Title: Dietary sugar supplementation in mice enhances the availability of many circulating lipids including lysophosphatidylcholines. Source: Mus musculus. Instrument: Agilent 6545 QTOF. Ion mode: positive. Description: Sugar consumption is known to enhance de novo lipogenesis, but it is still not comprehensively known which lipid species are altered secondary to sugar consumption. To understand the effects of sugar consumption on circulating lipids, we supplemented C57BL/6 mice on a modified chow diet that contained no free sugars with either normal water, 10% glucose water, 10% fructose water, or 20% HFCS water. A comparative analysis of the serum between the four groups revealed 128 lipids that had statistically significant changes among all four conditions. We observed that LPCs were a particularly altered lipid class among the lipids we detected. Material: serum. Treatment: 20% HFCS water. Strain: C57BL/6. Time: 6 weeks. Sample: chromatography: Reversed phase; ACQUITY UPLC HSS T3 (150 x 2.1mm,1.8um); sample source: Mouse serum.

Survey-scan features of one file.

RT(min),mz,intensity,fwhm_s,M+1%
23.70,874.8,1.1e6,2,-
23.70,901.8,1.3e5,2,-
23.72,944.9,3.3e5,6,73
23.72,958.9,9.5e4,5,60
23.72,575.5,4.0e3,6,40
23.73,874.8,1.4e6,3,60
23.73,880.7,9.8e3,4,29
23.73,930.9,5.2e3,5,66
23.75,900.8,3.3e5,6,74
23.75,970.9,6.9e4,5,58
23.75,879.7,1.8e4,8,50
23.76,984.9,1.6e4,6,60
23.77,712.6,3.6e3,5,51
23.80,905.8,8.5e3,6,55
23.80,996.9,4.2e3,3,-
23.80,836.8,3.2e3,2,-
23.81,950.8,2.1e4,5,64
23.81,976.8,4.2e3,6,89
23.82,1020.9,3.6e3,5,64
23.85,952.8,4.7e3,5,-
23.85,836.8,4.4e3,4,50
23.85,862.8,1.5e4,5,55
23.85,932.9,5.8e3,7,-
23.89,888.8,1.3e4,5,64
23.89,958.9,6.6e3,5,64
23.90,688.6,3.1e5,2,-
23.90,952.8,5.8e3,3,81
23.90,931.8,5.6e3,6,61
23.91,1010.9,6.6e3,5,67
23.92,693.6,3.2e4,3,44
23.92,996.9,2.1e4,5,66
23.93,926.8,7.1e4,6,61
23.93,671.6,8.2e3,4,50
23.94,688.6,9.5e5,4,47
23.94,369.4,4.8e5,4,26
23.94,175.1,3.7e3,5,-
23.95,876.8,4.1e5,1,-
23.95,880.8,4.1e3,2,-
23.96,881.8,1.9e4,3,52
23.97,824.8,3.5e3,5,66
23.98,934.9,1.2e4,6,53
23.99,850.8,1.4e5,5,53
23.99,920.9,5.2e4,6,55
24.00,932.9,1.5e4,5,57
24.00,876.8,2.4e6,6,3
24.00,877.8,1.4e6,6,28
24.00,946.9,8.2e5,6,66
24.00,714.6,3.6e5,2,-
24.00,960.9,2.2e5,6,63
24.00,577.5,1.1e4,6,39
24.00,603.5,8.6e3,6,40
24.00,917.8,3.5e3,5,80
24.01,902.8,8.6e5,6,64
24.02,972.9,2.8e5,6,65
24.02,717.6,1.6e4,2,-
24.03,986.9,5.9e4,7,61
24.05,930.8,7.0e3,8,-
24.05,243.2,3.4e3,6,22
24.06,257.2,3.2e3,6,-
24.07,714.6,1.7e6,5,51
24.07,369.4,6.2e5,6,27
24.07,161.1,8.7e3,6,17
24.07,697.6,8.3e3,6,52
24.08,175.1,5.0e3,6,-
24.09,928.8,2.9e4,7,69
24.09,907.8,4.8e3,11,60
24.09,998.9,9.2e3,6,67
24.10,1012.9,3.0e3,6,67
24.11,719.6,2.8e4,5,43
24.11,864.8,5.0e3,2,-
24.12,954.9,2.9e3,7,76
24.14,702.6,1.7e4,4,43
24.14,864.8,7.1e3,3,65
24.14,934.9,4.2e3,6,-
24.14,890.8,1.9e4,4,55
24.15,664.6,4.3e4,4,41
24.15,916.8,5.4e3,5,74
24.16,383.4,1.1e4,6,31
24.17,695.6,1.6e4,3,45
24.18,728.6,1.8e4,5,48
24.21,193.2,4.0e3,6,16
24.21,221.2,2.8e3,6,-
24.22,691.6,1.6e6,6,23
24.22,673.6,4.9e4,5,44
24.22,161.1,2.8e4,6,13
24.22,257.2,9.3e3,6,20
24.22,203.2,5.5e3,6,15
24.22,229.2,5.5e3,6,19
24.22,287.3,4.6e3,4,26
24.22,233.2,4.1e3,6,25
24.22,305.2,3.8e3,6,26
24.23,690.6,3.1e6,4,3
24.23,369.4,2.0e6,6,27
24.23,175.1,1.5e4,6,16
24.23,1041.9,8.8e3,5,78
24.23,247.2,5.8e3,5,18
24.23,259.2,5.6e3,6,24
24.23,217.2,4.7e3,6,20
24.23,219.2,4.7e3,6,22
24.23,189.2,4.6e3,6,18
